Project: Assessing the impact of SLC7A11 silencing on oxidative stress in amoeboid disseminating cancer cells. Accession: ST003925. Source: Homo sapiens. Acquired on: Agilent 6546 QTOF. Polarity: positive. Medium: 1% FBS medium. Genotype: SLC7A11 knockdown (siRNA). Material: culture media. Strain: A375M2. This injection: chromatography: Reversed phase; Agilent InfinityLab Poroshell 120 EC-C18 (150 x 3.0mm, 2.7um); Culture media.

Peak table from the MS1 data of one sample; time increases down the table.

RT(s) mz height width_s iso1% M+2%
678 159.089 2.2e4 5 - -
678 194.061 2.1e4 5 - -
678 199.082 2.1e4 5 - -
678 194.078 2.0e4 5 - -
678 202.029 1.9e4 5 - -
678 307.107 1.8e4 6 - -
678 111.090 1.8e4 6 - -
678 235.072 1.8e4 5 - -
678 743.164 1.8e4 5 - -
678 391.066 1.7e4 5 - -
678 291.112 1.5e4 6 - -
678 162.089 1.4e4 5 - -
678 142.030 1.4e4 5 - -
678 218.045 1.3e4 4 - -
678 145.076 1.3e4 11 - -
678 229.130 1.2e4 5 - -
678 239.076 1.2e4 5 - -
678 178.084 1.2e4 6 - -
678 234.109 1.1e4 5 - -
678 919.126 1.1e4 5 - -
678 143.062 1.0e4 5 - -
678 137.040 9.9e3 6 - -
678 147.024 9.8e3 4 - -
678 230.138 9.8e3 5 - -
678 216.060 9.3e3 4 - -
678 749.179 9.1e3 4 - -
678 172.040 7.9e3 4 - -
678 257.125 7.3e3 5 - -
678 745.111 7.1e3 5 - -
678 158.055 6.5e3 4 - -
679 146.060 3.1e4 7 - -
679 978.205 1.6e4 4 - -
679 130.064 1.4e4 7 - -
679 1141.076 1.1e4 6 - -
679 1140.987 8.5e3 5 - -
680 118.063 1.9e4 5 - -
680 978.280 1.5e4 3 - -
680 913.130 1.4e4 4 - -
680 978.351 1.3e4 5 - -
680 1053.295 1.2e4 5 - -
680 978.421 1.2e4 6 - -
680 978.566 1.1e4 4 - -
680 978.493 1.1e4 6 - -
680 1053.526 1.0e4 4 - -
680 143.071 1.0e4 4 - -
680 912.990 1.0e4 7 - -
680 115.052 9.9e3 6 - -
680 1244.712 8.8e3 5 - -
680 1141.239 8.2e3 4 - -
681 284.136 4.5e4 4 22 -
681 330.140 3.5e4 4 - -
681 132.079 2.0e4 6 - -
681 158.082 1.2e4 5 - -
681 144.078 1.1e4 4 - -
694 330.140 3.4e4 6 18 -
694 158.082 2.4e4 5 - -
694 130.063 2.3e4 6 - -
694 146.094 1.5e4 6 - -
695 352.122 2.6e4 6 - -
695 146.058 2.1e4 6 - -
695 103.053 2.1e4 6 - -
695 132.079 2.0e4 6 - -
695 144.079 1.6e4 6 - -
695 104.048 1.3e4 6 - -
695 126.053 1.2e4 6 - -
695 117.056 1.1e4 5 - -
695 107.047 1.0e4 6 - -
695 129.068 8.2e3 4 - -
695 263.135 7.4e3 4 - -
695 115.052 6.0e3 4 - -
696 313.112 8.4e3 5 - -
696 192.099 7.8e3 4 - -
703 745.845 8.5e3 4 - -
703 828.713 7.0e3 4 - -
703 877.283 6.7e3 4 - -
703 828.491 6.5e3 5 - -
704 243.084 1.5e4 5 - -
704 785.093 8.9e3 5 - -
704 828.543 7.9e3 5 - -
709 214.914 8.5e3 39 - -
715 273.086 1.3e4 4 - -
716 158.958 6.5e3 16 - -
718 196.904 7.9e3 40 - -
723 117.055 3.0e4 6 - -
723 172.073 2.8e4 6 - -
723 107.047 1.9e4 6 - -
723 105.043 1.2e4 6 - -
723 192.098 1.1e4 6 - -
723 131.046 1.1e4 5 - -
723 105.068 7.4e3 4 - -
724 146.094 4.6e4 7 - -
724 335.093 3.2e4 6 - -
724 129.068 2.6e4 6 - -
724 203.114 1.6e4 5 - -
724 217.130 1.5e4 6 - -
724 263.134 1.3e4 6 - -
724 619.197 1.2e4 4 - -
724 505.036 1.2e4 6 - -
724 128.060 9.9e3 4 - -
724 102.044 9.8e3 4 - -
724 144.078 9.1e3 4 - -
724 130.071 7.7e3 4 - -
724 329.076 6.9e3 5 - -
749 274.087 6.7e3 16 - -
751 663.169 3.7e4 8 31 14
751 482.155 2.7e4 8 27 -
751 307.094 1.5e4 10 - -
752 201.066 8.3e3 6 - -
755 657.223 1.3e4 24 34 -
770 679.139 6.1e3 4 - -
771 482.155 3.7e4 6 24 -
771 307.094 2.4e4 6 - -
771 404.120 7.8e3 13 - -
773 1429.182 8.0e3 7 135 -
774 1070.029 1.9e4 7 - -
774 950.583 1.2e4 5 185 -
774 1221.744 1.1e4 5 - -
774 1225.594 1.1e4 5 - -
774 1247.315 9.2e3 5 - -
774 1228.457 9.2e3 5 - -
774 1247.454 8.5e3 6 - -
774 1429.219 8.4e3 4 166 -
774 1225.893 7.9e3 6 - -
774 955.141 6.6e3 4 - -
774 1429.675 6.3e3 6 - -
775 1222.034 4.5e4 6 23 -
775 1222.608 4.1e4 6 - -
775 1069.406 3.6e4 7 77 -
775 950.807 2.8e4 6 - -
775 1222.750 2.8e4 7 - -
775 1221.891 2.7e4 7 50 -
775 1070.039 2.4e4 7 - -
775 1069.282 2.3e4 6 169 -
775 1222.891 2.0e4 5 - -
775 1070.160 1.8e4 5 - -
775 950.694 1.7e4 7 102 -
775 1225.170 1.6e4 5 - -
775 1222.916 1.6e4 5 - -
775 1225.609 1.4e4 5 - -
775 1072.405 1.1e4 6 - -
775 1426.539 1.1e4 7 - -
775 1072.278 1.0e4 8 64 -
775 1225.190 1.0e4 5 - -
775 1429.701 1.0e4 7 - -
775 1072.529 9.9e3 6 - -
775 1225.327 9.8e3 6 - -
775 1074.278 9.4e3 4 - -
775 1429.200 9.3e3 8 149 -
775 1425.195 8.8e3 9 330 -
775 856.032 8.8e3 5 - -
775 1225.751 8.8e3 6 - -
775 1455.014 8.6e3 4 - -
775 1074.408 8.6e3 5 - -
775 1227.877 8.1e3 7 - -
775 1222.266 8.1e3 7 - -
775 1227.739 7.8e3 6 - -
775 1227.610 7.7e3 7 - -
775 1432.343 7.5e3 7 74 -
775 1074.647 7.3e3 4 - -
775 1222.229 7.2e3 5 - -
775 1429.017 7.2e3 5 150 -
775 1228.167 6.9e3 7 - -
775 1432.368 6.9e3 5 81 -
775 1247.170 6.9e3 6 - -
775 1247.606 6.6e3 8 - -
775 1455.361 6.3e3 6 - -
775 1429.048 6.1e3 4 209 -
775 1455.034 5.9e3 6 - -
776 291.115 2.2e4 6 - -
776 1425.366 1.8e4 6 169 -
776 1225.460 1.5e4 8 - -
776 1221.751 1.4e4 4 - -
776 951.142 1.3e4 6 - -
776 1069.151 1.1e4 5 - -
776 209.114 9.2e3 4 - -
776 1227.591 8.8e3 8 - -
776 1072.151 8.2e3 6 - -
776 953.371 8.1e3 4 - -
776 1425.580 7.9e3 6 113 -
776 1227.891 7.4e3 5 - -
776 1455.199 7.4e3 4 - -
776 1433.028 7.2e3 7 - -
776 1228.022 7.1e3 5 - -
776 1426.687 6.9e3 8 - -
777 1222.058 1.5e4 9 53 -
777 1197.737 7.3e3 6 - -
777 1222.790 6.3e3 5 - -
778 1429.337 6.6e3 9 - -
779 230.044 3.4e4 10 - -
779 201.066 2.8e4 9 - -
779 619.117 2.7e4 9 40 23
779 158.024 1.4e4 10 - -
779 304.091 1.4e4 10 - -
779 220.039 1.1e4 9 - -
779 257.055 9.3e3 9 - -
779 1239.897 8.1e3 9 - -
779 1240.460 5.9e3 10 - -
780 1183.300 3.1e4 7 60 43
780 176.067 1.3e4 10 - -
780 217.060 1.3e4 11 - -
